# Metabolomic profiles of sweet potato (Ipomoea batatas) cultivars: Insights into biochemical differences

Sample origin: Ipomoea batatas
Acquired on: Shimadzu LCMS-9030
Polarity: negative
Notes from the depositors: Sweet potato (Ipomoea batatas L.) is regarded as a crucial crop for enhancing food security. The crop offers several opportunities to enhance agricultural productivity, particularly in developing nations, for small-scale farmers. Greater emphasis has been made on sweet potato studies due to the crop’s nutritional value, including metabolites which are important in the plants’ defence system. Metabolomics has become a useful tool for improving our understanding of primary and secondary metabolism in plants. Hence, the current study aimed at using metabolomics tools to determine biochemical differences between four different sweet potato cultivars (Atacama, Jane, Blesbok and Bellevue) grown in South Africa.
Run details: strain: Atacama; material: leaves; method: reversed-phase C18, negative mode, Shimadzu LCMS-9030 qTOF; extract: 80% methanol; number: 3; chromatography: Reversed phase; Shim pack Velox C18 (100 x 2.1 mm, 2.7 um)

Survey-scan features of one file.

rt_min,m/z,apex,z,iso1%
3.99,134.005,1.9e3,-,-
3.99,415.153,1.6e3,-,-
3.99,559.147,1.5e3,1,51
3.99,681.183,1.5e3,1,43
3.99,787.164,1.4e3,-,-
3.99,655.204,1.4e3,-,-
3.99,673.122,2.8e3,-,-
3.99,845.198,2.6e3,1,50
3.99,408.016,1.6e3,-,-
3.99,847.213,1.4e3,-,-
3.99,567.177,1.3e3,-,-
3.99,221.085,1.1e3,-,-
3.99,705.149,1.1e3,-,-
3.99,669.184,9.9e2,-,-
4.00,671.200,2.2e3,-,-
4.00,317.070,2.0e3,-,-
4.00,659.260,2.0e3,-,-
4.00,680.163,1.8e3,-,-
4.00,739.136,1.6e3,1,54
4.00,959.265,1.4e3,-,-
4.00,771.177,1.3e3,-,-
4.00,509.168,1.2e3,-,-
4.00,708.166,1.8e3,-,-
4.00,369.063,1.6e3,-,-
4.00,833.200,1.5e3,1,63
4.00,745.261,1.5e3,1,43
4.00,633.161,1.0e3,-,-
4.00,350.083,2.6e3,1,30
4.00,547.240,2.4e3,1,35
4.00,571.078,2.0e3,-,-
4.00,699.136,1.5e3,-,-
4.00,534.099,1.4e3,-,-
4.00,701.134,1.0e3,-,-
4.00,775.126,1.0e3,-,-
4.00,545.227,9.8e2,-,-
4.01,309.102,2.1e3,-,-
4.01,515.026,1.3e3,-,-
4.01,967.295,1.3e3,-,-
4.01,691.263,1.3e3,-,-
4.01,674.126,1.2e3,-,-
4.01,841.131,1.1e3,2,90
4.01,885.193,1.6e3,-,-
4.01,430.155,1.4e3,-,-
4.01,455.158,1.2e3,-,-
4.01,615.045,9.8e2,-,-
4.01,961.337,2.7e3,1,64
4.01,504.117,1.3e3,-,-
4.01,345.110,1.1e3,-,-
4.01,580.141,1.1e3,-,-
4.02,497.335,3.4e3,1,43
4.02,439.162,3.3e3,-,-
4.02,583.068,1.9e3,2,54
4.02,349.152,1.7e3,-,-
4.02,691.132,1.4e3,-,-
4.02,515.284,1.1e3,3,140
4.02,553.080,9.7e2,-,-
4.02,244.488,3.5e3,-,-
4.02,961.250,1.0e3,-,-
4.03,431.135,3.8e3,1,29
4.03,579.136,2.9e3,-,-
4.03,597.220,1.7e3,-,-
4.03,597.388,1.4e3,-,-
4.03,475.126,1.0e3,-,-
4.03,841.258,2.2e3,1,46
4.03,289.073,1.8e3,-,-
4.03,685.172,1.7e3,-,-
4.03,625.252,1.2e3,-,-
4.03,519.246,3.5e3,1,46
4.03,519.142,2.9e3,-,-
4.03,805.202,2.1e3,-,-
4.03,719.429,1.8e3,1,40
4.03,319.913,1.0e3,-,-
4.03,963.257,1.0e3,-,-
4.03,440.166,1.0e3,-,-
4.04,522.265,3.0e3,1,30
4.04,682.223,2.6e3,1,69
4.04,317.916,1.4e3,-,-
4.04,787.344,1.1e3,-,-
4.04,613.193,3.3e3,1,35
4.04,549.256,2.8e3,1,38
4.04,239.129,1.9e3,-,-
4.04,879.277,1.8e3,1,57
4.04,807.217,1.3e3,1,54
4.04,568.122,1.2e3,-,-
4.04,843.273,1.1e3,-,-
4.04,751.250,1.0e3,-,-
4.05,475.256,2.1e3,-,-
4.05,625.149,1.5e3,-,-
4.05,503.557,1.3e3,-,-
4.05,847.345,1.3e3,-,-
4.05,806.204,1.2e3,-,-
4.05,934.122,1.2e3,-,-
4.05,415.198,4.1e3,1,29
4.06,562.130,2.1e3,-,-
4.06,609.219,2.0e3,-,-
4.06,397.153,1.9e3,-,-
4.06,685.089,1.8e3,-,-
4.06,829.224,1.6e3,-,-
4.06,729.209,1.6e3,-,-
4.06,567.119,3.5e3,-,-
4.06,503.054,2.6e3,-,-
4.06,915.263,1.7e3,1,62
4.06,505.138,1.6e3,-,-
4.06,395.629,1.2e3,-,-
4.06,395.150,9.9e2,-,-
4.06,411.024,3.6e3,-,-
4.06,577.194,1.5e3,1,45
4.06,509.211,1.4e3,-,-
4.06,767.218,1.4e3,-,-
4.06,495.151,1.4e3,-,-
4.06,641.985,1.1e3,-,-
4.06,500.102,1.0e3,2,68
4.07,933.119,2.8e3,-,-
4.07,779.318,2.4e3,1,45
4.07,477.235,2.1e3,-,-
4.07,957.143,1.6e3,-,-
4.07,500.210,1.5e3,-,-
4.07,565.196,1.3e3,-,-
4.07,935.130,1.2e3,-,-
4.07,229.145,1.2e3,-,-
4.07,879.169,1.1e3,-,-
4.07,781.204,9.9e2,-,-
4.07,462.996,3.2e3,1,24
4.07,353.019,1.2e3,-,-
4.07,557.224,1.1e3,-,-
4.08,315.984,9.8e2,-,-
4.08,907.236,3.9e3,1,52
4.08,765.209,3.6e3,1,46
4.08,859.107,1.8e3,1,57
4.08,475.162,1.3e3,-,-
4.08,300.027,1.2e3,-,-
4.08,465.198,1.1e3,-,-
4.08,563.135,9.7e2,-,-
4.08,433.245,2.5e3,1,28
4.08,737.173,1.3e3,-,-
4.08,521.224,1.2e3,-,-
4.09,827.023,1.4e3,1,41
4.09,661.159,1.3e3,-,-
4.09,655.228,1.3e3,-,-
4.09,741.251,1.1e3,-,-
4.09,364.998,9.7e2,-,-
4.09,429.169,1.8e3,-,-
4.09,851.209,1.3e3,-,-
4.09,457.115,1.4e3,-,-
4.09,605.182,1.4e3,-,-
4.09,458.212,1.3e3,-,-
4.09,927.260,1.3e3,1,53
4.09,407.188,1.0e3,-,-
4.10,398.010,3.4e3,1,24
4.10,480.254,3.2e3,-,-
4.10,829.255,1.6e3,-,-
4.10,867.331,1.6e3,-,-
4.10,652.216,1.5e3,-,-
4.10,571.973,1.3e3,-,-
4.10,635.236,1.2e3,-,-
4.10,425.149,1.1e3,-,-
4.10,469.085,1.0e3,-,-
4.10,643.063,1.0e3,-,-
4.10,829.129,4.1e3,1,50
4.10,451.061,2.9e3,-,-
4.10,545.131,2.4e3,-,-
4.10,727.251,2.0e3,-,-
4.10,915.205,1.6e3,-,-
4.10,411.203,1.6e3,-,-
4.10,493.175,1.1e3,-,-
4.11,443.049,2.2e3,2,50
4.11,357.123,1.8e3,-,-
4.11,949.241,1.4e3,-,-
4.11,923.356,1.2e3,-,-
4.11,430.168,1.2e3,-,-
4.11,691.170,1.1e3,-,-
4.11,929.168,1.0e3,-,-
4.11,411.131,2.5e3,-,-
4.11,383.174,1.7e3,-,-
4.11,573.970,1.5e3,-,-
4.11,509.208,1.5e3,-,-
4.11,689.249,1.5e3,-,-
4.11,557.184,1.5e3,-,-
4.11,555.209,1.4e3,-,-
4.11,546.207,1.1e3,-,-
4.11,566.210,1.1e3,-,-
4.11,367.140,3.5e3,-,-
4.11,249.062,3.0e3,-,-
4.11,496.948,3.0e3,-,-
4.11,473.097,2.2e3,-,-
4.11,659.241,1.9e3,-,-
4.11,845.383,1.7e3,1,53
4.11,501.139,1.2e3,-,-
4.11,931.326,1.1e3,-,-
4.12,827.245,2.0e3,1,50
4.12,641.248,1.5e3,-,-
4.12,609.189,1.0e3,-,-
4.12,845.250,3.3e3,1,52
4.12,545.204,3.2e3,-,-
4.12,435.128,1.9e3,-,-
4.12,829.315,1.8e3,-,-
4.12,555.181,1.6e3,-,-
4.12,557.192,1.2e3,-,-
4.12,875.210,1.1e3,-,-
4.12,507.129,1.0e3,-,-
